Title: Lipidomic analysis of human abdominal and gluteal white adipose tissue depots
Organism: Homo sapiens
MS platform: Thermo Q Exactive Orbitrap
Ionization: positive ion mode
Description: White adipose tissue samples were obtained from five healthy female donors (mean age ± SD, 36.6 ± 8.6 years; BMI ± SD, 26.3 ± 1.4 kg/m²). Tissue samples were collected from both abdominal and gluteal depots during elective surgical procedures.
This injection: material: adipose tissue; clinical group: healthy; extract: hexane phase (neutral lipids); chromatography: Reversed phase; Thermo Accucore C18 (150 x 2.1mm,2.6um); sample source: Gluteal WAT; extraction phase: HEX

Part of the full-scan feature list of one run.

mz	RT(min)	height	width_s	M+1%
346.2591	1.61	8.7e4	27	-
281.2115	1.61	7.6e4	88	-
408.2859	1.61	3.8e4	13	-
302.3058	1.65	1.0e5	13	-
372.2746	1.65	6.9e4	11	-
269.2480	1.70	2.4e5	13	-
350.8929	1.70	1.3e5	142	-
418.8806	1.74	8.7e4	174	-
270.2149	1.74	7.3e4	184	-
337.2741	1.74	4.6e4	85	-
340.2846	1.74	4.3e4	35	-
838.7499	1.74	3.9e4	13	-
316.2122	1.74	3.6e4	24	-
299.1855	1.74	3.1e4	13	-
267.1724	1.79	9.7e5	11	14
294.2149	1.79	4.5e4	53	-
323.9321	1.79	4.3e4	59	-
324.2174	1.83	1.4e6	11	17
317.1155	1.83	6.6e5	11	-
259.1909	1.83	8.3e4	11	-
624.9445	1.83	3.9e4	16	-
321.2421	1.83	3.0e4	16	-
444.3095	1.87	4.7e5	11	-
421.2334	1.87	4.3e5	11	-
294.8789	1.87	1.3e5	273	-
282.9054	1.87	6.9e4	91	-
532.3854	1.87	5.3e4	61	-
341.2327	1.87	5.1e4	56	-
601.5233	1.87	4.3e4	69	-
504.3910	1.87	4.2e4	27	-
331.2680	1.87	3.4e4	45	-
462.3300	1.87	3.2e4	37	-
488.3592	1.92	9.1e4	53	-
273.1854	1.92	8.8e4	13	-
549.3808	1.92	4.7e4	59	-
257.1750	1.92	4.4e4	27	-
367.8832	1.92	3.9e4	29	-
444.3325	1.96	7.4e4	27	-
386.2903	1.96	6.9e4	16	-
732.5477	1.96	6.3e4	24	-
797.7429	1.96	3.7e4	32	-
688.5219	2.01	9.6e4	19	-
482.8564	2.01	4.0e4	13	-
261.0929	2.01	3.9e4	27	-
259.1330	2.01	3.0e4	29	-
644.4955	2.05	1.9e5	16	33
400.3062	2.05	7.6e4	21	-
486.8684	2.05	6.4e4	131	-
766.5327	2.05	4.9e4	11	-
503.8585	2.05	3.1e4	32	-
600.4689	2.10	3.0e5	16	33
722.5060	2.10	1.1e5	19	-
510.3911	2.10	7.8e4	187	-
420.8248	2.10	4.3e4	59	-
598.5062	2.10	3.9e4	43	-
399.3587	2.10	3.6e4	21	-
299.1776	2.14	2.6e5	11	-
678.4797	2.14	2.0e5	19	38
439.8166	2.14	1.4e5	398	-
295.1908	2.14	4.5e4	19	-
556.4428	2.19	4.4e5	19	31
634.4537	2.19	3.5e5	19	41
598.4451	2.19	1.1e5	256	-
267.1598	2.19	1.0e5	27	-
340.2488	2.19	9.8e4	16	-
368.2802	2.19	9.7e4	13	-
402.3586	2.19	4.8e4	45	-
367.2483	2.19	4.8e4	19	-
497.4251	2.19	3.6e4	27	-
590.4275	2.23	8.0e5	16	33
512.4167	2.23	7.0e5	19	25
279.1959	2.23	8.1e4	30	-
325.2375	2.23	7.7e4	88	-
468.3904	2.27	1.0e6	16	27
403.2333	2.27	6.9e5	11	-
425.2153	2.27	6.9e5	11	-
448.2916	2.27	3.6e5	11	-
916.7971	2.27	4.9e4	123	-
404.3378	2.27	4.0e4	45	-
772.5433	2.32	4.2e5	568	-
369.2641	2.32	7.4e4	24	-
424.3639	2.36	1.2e6	19	25
421.3363	2.36	1.7e5	294	-
323.2221	2.36	1.6e5	16	-
287.2221	2.36	1.4e5	13	-
377.3102	2.36	6.0e4	155	-
381.2629	2.36	3.9e4	19	-
637.5616	2.36	3.4e4	24	-
552.4118	2.41	1.4e6	557	-
380.3376	2.41	8.4e5	16	23
465.3625	2.41	3.1e5	467	-
363.3109	2.41	2.5e5	16	-
441.3214	2.41	1.8e5	16	-
486.3797	2.41	1.8e5	19	37
572.4886	2.41	4.2e4	24	-
260.1576	2.41	4.2e4	27	-
727.6283	2.41	3.8e4	45	-
251.1645	2.41	3.6e4	29	-
508.3855	2.45	1.4e6	557	29
596.4380	2.45	1.3e6	563	35
640.4642	2.45	1.2e6	563	37
728.5170	2.45	6.8e5	568	40
463.3037	2.45	1.0e5	13	-
602.4284	2.45	8.5e4	195	-
293.2478	2.45	7.4e4	11	-
329.2802	2.45	5.2e4	72	-
304.2487	2.45	4.7e4	11	-
398.1743	2.45	4.1e4	54	-
397.2955	2.50	5.8e5	16	22
336.3113	2.50	4.1e5	16	18
442.3533	2.50	2.8e5	16	24
340.2488	2.50	2.2e5	11	-
419.2774	2.50	1.5e5	13	-
362.8662	2.50	1.4e5	366	-
368.2801	2.50	1.0e5	13	-
271.1544	2.50	8.0e4	27	-
904.6218	2.50	5.8e4	187	-
463.0816	2.50	3.4e4	54	-
398.3271	2.54	4.3e5	16	27
329.1728	2.54	3.2e5	8	-
307.1908	2.54	2.9e5	14	-
375.2509	2.54	2.7e5	16	21
353.2691	2.54	1.9e5	27	-
388.2620	2.59	1.5e6	11	-
553.4154	2.59	4.5e5	557	20
686.4967	2.59	1.0e5	254	-
624.4414	2.59	7.3e4	97	-
646.9574	2.59	4.8e4	22	-
603.5348	2.59	4.8e4	123	-
668.4677	2.59	4.5e4	27	-
331.2247	2.63	1.5e5	16	-
326.2692	2.63	1.2e5	16	-
560.4166	2.63	5.6e4	14	-
836.7703	2.63	4.7e4	139	-
305.2471	2.63	4.1e4	59	-
311.2949	2.68	2.6e5	13	-
356.3529	2.68	1.0e5	29	-
299.2222	2.72	1.0e5	16	-
448.4156	2.72	7.6e4	11	-
427.2463	2.72	6.3e4	13	-
450.3218	2.72	5.8e4	38	-
517.3940	2.72	4.5e4	13	-
688.5219	2.72	4.2e4	43	-
358.2954	2.72	3.5e4	27	-
706.4537	2.77	8.5e4	11	-
275.2009	2.77	5.3e4	46	-
549.3808	2.77	4.9e4	35	-
435.8711	2.77	4.4e4	16	-
251.0472	2.81	5.6e5	16	16
408.2306	2.81	2.8e5	16	-
363.1722	2.81	9.7e4	16	-
385.1543	2.81	8.2e4	11	-
428.3378	2.81	8.2e4	19	-
580.9178	2.81	6.7e4	107	-
624.9437	2.81	5.7e4	35	-
668.5470	2.81	5.0e4	131	-
429.1228	2.81	4.8e4	83	-
259.1328	2.81	4.2e4	24	-
329.2523	2.81	4.0e4	19	-
321.2426	2.86	1.8e5	11	-
722.5062	2.86	4.5e4	29	-
373.2752	2.86	4.2e4	24	-
690.4580	2.90	1.2e5	11	-
492.8664	2.90	7.9e4	115	-
384.3113	2.90	6.5e4	35	-
646.4550	2.90	5.7e4	69	-
463.1315	2.94	1.5e5	27	34
470.3511	2.94	1.0e5	160	60
480.1582	2.94	1.0e5	24	-
508.1896	2.94	6.8e4	21	-
602.9307	2.94	6.2e4	128	-
586.5418	2.94	4.1e4	19	-
404.3378	2.94	4.0e4	29	-
336.1290	2.94	4.0e4	24	-
570.4582	2.99	4.1e5	299	32
604.4430	2.99	2.7e5	13	-
323.2221	2.99	1.7e5	11	-
544.3858	2.99	1.1e5	13	-
386.2901	2.99	7.7e4	21	-
834.6151	2.99	5.9e4	176	-
548.3471	2.99	5.6e4	118	-
312.2254	2.99	4.5e4	120	-
297.0829	2.99	4.4e4	16	-
369.2643	2.99	4.2e4	24	-
282.2796	2.99	3.6e4	32	-
427.2463	3.03	7.1e4	46	-
430.8544	3.03	5.3e4	107	-
391.8299	3.03	5.2e4	117	-
260.1576	3.03	4.3e4	24	-
526.4323	3.08	5.2e5	179	-
500.3593	3.08	1.1e5	16	-
369.3844	3.08	5.0e4	32	-
482.8562	3.08	4.6e4	48	-
358.3684	3.12	4.9e5	72	-
560.4165	3.12	4.3e5	11	39
411.1726	3.12	1.0e5	48	-
456.2306	3.12	6.7e4	32	-
360.3629	3.12	5.8e4	11	-
371.1018	3.12	5.1e4	24	-
306.2428	3.12	4.2e4	32	-
